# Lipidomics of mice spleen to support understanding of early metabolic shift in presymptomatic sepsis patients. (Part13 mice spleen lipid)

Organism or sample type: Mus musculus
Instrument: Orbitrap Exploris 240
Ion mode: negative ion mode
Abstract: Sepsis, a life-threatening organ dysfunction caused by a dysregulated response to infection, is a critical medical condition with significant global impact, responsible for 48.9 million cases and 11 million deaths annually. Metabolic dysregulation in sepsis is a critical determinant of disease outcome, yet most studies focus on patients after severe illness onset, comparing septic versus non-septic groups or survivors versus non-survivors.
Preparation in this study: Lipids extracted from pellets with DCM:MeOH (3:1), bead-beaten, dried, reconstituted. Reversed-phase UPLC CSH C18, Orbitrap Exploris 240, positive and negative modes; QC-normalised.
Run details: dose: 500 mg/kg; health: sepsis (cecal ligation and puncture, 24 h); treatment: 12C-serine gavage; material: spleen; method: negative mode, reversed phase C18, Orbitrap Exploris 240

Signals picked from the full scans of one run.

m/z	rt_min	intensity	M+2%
248.960	21.03	2.0e6	-
316.948	21.03	1.9e6	-
520.910	21.03	1.4e6	3
452.923	21.03	1.3e6	-
384.935	21.03	1.3e6	3
588.897	21.03	1.2e6	6
656.885	21.03	8.9e5	-
362.941	21.04	1.2e6	14
226.966	21.04	9.7e5	15
294.953	21.04	8.0e5	13
249.978	21.44	9.5e5	-
235.926	21.71	9.8e5	-
249.978	21.71	9.1e5	-
235.926	21.85	2.6e6	-
249.978	21.85	2.4e6	-
225.897	21.85	1.2e6	-
239.949	21.85	9.4e5	-
352.853	21.85	8.3e5	-
